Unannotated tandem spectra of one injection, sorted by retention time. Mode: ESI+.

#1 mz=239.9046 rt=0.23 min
mz = [90.9765,222.9073,91.8918,169.1947,183.0330,218.0834,190.9718]
intensity = [100,20,6,5,4,4,4]

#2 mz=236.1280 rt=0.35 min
mz = [236.1278,90.9766,213.9225,183.9122,201.9223,210.1126,218.1175,213.1633,91.8915,55.0603,68.9955]
intensity = [100,48,20,9,9,6,5,5,4,4,4]

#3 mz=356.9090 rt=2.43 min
mz = [90.9766,220.9341,288.9216,100.0715,350.1455,119.0688,203.2593,153.9007]
intensity = [100,59,29,7,6,6,5,5]

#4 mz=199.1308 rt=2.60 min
mz = [128.9508,199.1307,131.9743,135.9454,158.9612,106.9919,158.0028,146.9613,88.9684,115.9794,125.0026,62.9821,159.9689,55.9348,107.9504,172.0756,90.9475,177.9797,74.0966,70.9580,72.9373,125.9611,149.9846,176.0136,123.0805,129.9791,117.9349,78.9972]
intensity = [100,48,34,27,25,21,20,20,20,18,14,13,12,11,11,11,8,7,7,6,6,5,5,5,4,4,4,4]

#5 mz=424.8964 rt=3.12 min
mz = [90.9766,220.9345,288.9212,312.0212,134.1543,318.0433,404.4511,224.9622,153.1694,161.1484,51.0220]
intensity = [100,58,33,6,6,5,5,5,5,5,4]

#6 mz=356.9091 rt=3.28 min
mz = [90.9766,220.9344,288.9214,347.1427,349.7103,234.1898,255.2355,94.0983,72.1037,95.0982]
intensity = [100,90,20,4,4,4,4,3,3,3]

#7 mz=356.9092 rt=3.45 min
mz = [90.9766,220.9345,288.9214,164.0469,193.8814,221.9384,193.9734,293.9475,275.1791,157.9555,84.9689,79.9713,51.9560]
intensity = [100,59,29,4,3,3,3,3,3,3,3,3,2]

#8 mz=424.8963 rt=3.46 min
mz = [90.9766,220.9342,288.9219,221.0574,330.7213,190.1513,64.9777,115.0595,263.2043,71.9908,89.0887,71.0768,77.0454]
intensity = [100,57,34,5,5,4,4,4,4,4,3,3,3]

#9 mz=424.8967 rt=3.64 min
mz = [90.9766,220.9343,288.9218,285.1050,213.0278,323.0691,140.9671,157.0040,231.0351]
intensity = [100,55,40,5,5,5,4,4,3]

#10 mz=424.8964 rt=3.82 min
mz = [90.9765,220.9344,288.9214,158.9138,295.0802,125.9445,86.9360,96.9338,99.0268,84.9450,55.9548]
intensity = [100,84,39,5,5,5,4,4,4,4,4]

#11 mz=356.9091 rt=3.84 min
mz = [90.9765,220.9344,288.9218,297.7753,246.2676,121.0305,158.9342,90.9449,119.8420,64.0007]
intensity = [100,67,33,3,3,3,3,3,2,2]

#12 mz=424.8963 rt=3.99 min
mz = [90.9766,220.9344,288.9214,225.1859,354.2730,167.8217,347.8387,135.0705,92.0735,52.0290,183.0778,57.9733]
intensity = [100,54,31,4,4,3,3,3,3,3,3,3]

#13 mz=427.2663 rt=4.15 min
mz = [427.2660,90.9766,213.9009,390.1619,164.2018,75.9224,152.1288,354.7689,89.1103,74.9715,50.9220]
intensity = [100,10,7,6,6,6,6,6,5,5,5]

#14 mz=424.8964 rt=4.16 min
mz = [90.9765,220.9344,288.9214,311.7906,80.9479,230.9171,294.3555,113.1403,322.0081,121.8920,127.0098,59.9627,89.0597,127.9799,59.9038,66.8834]
intensity = [100,81,49,5,5,4,4,4,4,4,4,4,4,4,4,3]

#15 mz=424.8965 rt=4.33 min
mz = [90.9766,220.9344,288.9215,158.9644,396.0740,318.1654,375.2805,118.1405,91.8902,61.0936,78.1105,236.0759,84.8883,54.9777]
intensity = [100,67,23,4,4,4,4,4,4,4,4,4,3,3]

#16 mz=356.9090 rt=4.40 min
mz = [90.9766,220.9344,288.9218,150.1855,260.1746,332.8664,296.2413,277.2842,159.9674,63.8913]
intensity = [100,56,24,3,3,3,2,2,2,2]

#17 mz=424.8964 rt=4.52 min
mz = [90.9766,220.9344,288.9214,390.2825,58.9957,399.9865,70.0638,154.9617,172.0764,92.0722]
intensity = [100,60,31,4,4,4,4,4,4,3]

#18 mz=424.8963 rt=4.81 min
mz = [90.9766,220.9342,288.9215,89.0597,147.9824,280.0034,304.1281,189.8831,193.8923,84.0249,93.0802,81.9548,106.9994]
intensity = [100,60,28,7,6,5,5,5,5,4,4,4,4]

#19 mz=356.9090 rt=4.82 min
mz = [90.9766,220.9343,288.9214,321.2308,193.8786,101.9638,291.8172,153.0762,96.8962,263.3037,180.8774,99.8767,60.0574,51.9532]
intensity = [100,60,38,4,3,3,3,3,3,3,3,3,2,2]

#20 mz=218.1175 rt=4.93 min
mz = [218.1174,82.9449,162.0912,176.9716,193.8803,91.8916,90.9764,160.1305,190.1225,66.8893,205.1133,128.9514,77.9135,58.0564,50.9678]
intensity = [100,15,5,5,3,3,2,2,2,2,2,2,2,2,2]

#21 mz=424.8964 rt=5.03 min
mz = [90.9766,220.9343,288.9212,89.0596,158.9638,91.8911,133.0861,412.7452,280.1133,123.8529,294.2795,404.8289,407.7899,71.0858,160.1814,93.8650,53.0517]
intensity = [100,43,26,21,5,5,4,4,4,4,3,3,3,3,3,3,3]

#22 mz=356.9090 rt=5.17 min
mz = [90.9766,220.9342,288.9214,308.7123,91.8913,310.2891,231.8881,80.9478,118.1612,197.0125,146.9925]
intensity = [100,69,28,4,3,3,3,3,3,3,3]

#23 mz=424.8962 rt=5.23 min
mz = [90.9766,220.9343,288.9215,193.8819,274.0456,241.7634,280.7169,186.1189,174.0753,85.9977,86.9402,135.9398,63.8898]
intensity = [100,60,36,5,4,4,3,3,3,3,3,3,3]

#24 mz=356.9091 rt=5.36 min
mz = [90.9766,220.9346,288.9216,116.0529,286.7984,80.9481,201.1955,148.9292,107.9702,210.7696,73.9897,65.0827,52.9239,75.9976]
intensity = [100,66,21,5,4,4,3,3,3,3,3,3,3,3]

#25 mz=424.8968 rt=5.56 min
mz = [90.9766,220.9344,288.9223,239.1488,133.0861,291.7752,317.6680,290.7170,229.0644,169.0553,89.0596,168.8646]
intensity = [100,61,29,8,6,5,5,5,4,4,4,4]

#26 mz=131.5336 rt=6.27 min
mz = [88.0042,89.0020,87.0041,115.9641,97.0096,113.9637,77.9989,78.9991,86.0964,117.9597,98.0073,121.9664,62.9294,79.9967,116.9717,111.0203,72.0811,100.0108,79.0179]
intensity = [100,42,28,24,22,18,11,11,9,9,6,6,5,5,3,3,3,3,2]

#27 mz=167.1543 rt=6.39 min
mz = [167.1543,84.9597,124.0870,125.0903,102.9701,153.1386,125.9863,89.0597,139.1232,146.0298,143.9971,125.9723,126.1028,109.0648]
intensity = [100,77,20,6,4,3,3,3,3,3,2,2,2,2]

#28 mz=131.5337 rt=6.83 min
mz = [88.0042,89.0019,115.9641,97.0095,98.0072,78.9990,87.0041,86.0964,121.9663,117.9595,113.9637,62.9294,79.9968,116.9720,90.9767,85.0761,100.0141,77.9989]
intensity = [100,48,26,22,14,14,11,8,8,8,6,5,4,4,3,3,3,3]

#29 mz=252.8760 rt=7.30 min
mz = [184.8891,185.8891,87.0441,183.1163,224.2556,100.1119,137.0263,213.8665,130.1255,68.0766,66.9717]
intensity = [100,15,8,4,3,3,3,3,3,3,3]

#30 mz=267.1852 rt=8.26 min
mz = [90.9766,158.9640,267.1852,183.0921,166.0649,200.8630,69.0701,60.0447,83.0855]
intensity = [100,24,20,12,6,3,2,2,2]

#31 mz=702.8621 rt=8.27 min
mz = [226.9514,158.9639,90.9765,184.0735,362.9264,86.0964,227.9550,349.8129,488.5224,273.7567,188.0045,168.7888,106.9506,68.8976,232.9809,50.9608,65.8819]
intensity = [100,65,54,43,10,7,6,6,5,5,4,4,4,4,4,3,3]

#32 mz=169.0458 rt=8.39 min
mz = [146.0299,128.0193,118.0349,84.9597,88.9526,100.0243,86.9557,147.0309,86.9639,136.0457,110.0087,164.0402,85.9630,129.0201,119.0358,148.0276,113.9637,87.9558,147.0250,101.0251,102.9701,169.0455,82.0138,126.9719,130.0168,106.9631,86.9926,85.9454]
intensity = [100,49,47,34,28,24,16,12,10,9,9,8,8,6,5,5,4,4,4,3,3,3,3,3,3,3,2,2]

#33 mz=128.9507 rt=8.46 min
mz = [87.0040,113.9637,77.9988,86.0064,111.9683,77.0012,112.9667]
intensity = [100,79,68,7,6,5,3]

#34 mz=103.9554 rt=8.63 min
mz = [62.9294,58.0655,60.0560,60.9580,81.0144,84.9595,100.0243,56.9652,80.0343]
intensity = [100,79,24,21,13,12,10,7,6]

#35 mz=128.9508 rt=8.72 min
mz = [87.0040,113.9637,77.9989,88.9525,84.0444,97.0076,100.0243,105.0033,86.0063,82.0137,89.9397,78.9971,68.9824,120.0237,118.0349,86.9557,110.0087,107.9504,111.9684,96.0093,82.0651,77.0012,105.9550,71.0495,112.0062,102.0220,87.9446,87.0552]
intensity = [100,63,46,36,30,19,13,9,9,7,7,7,6,5,5,5,5,5,4,4,4,4,4,3,3,3,3,3]

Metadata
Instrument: Q Exactive
Run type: pooled QC
Data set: Mice GI lumen contents
MassIVE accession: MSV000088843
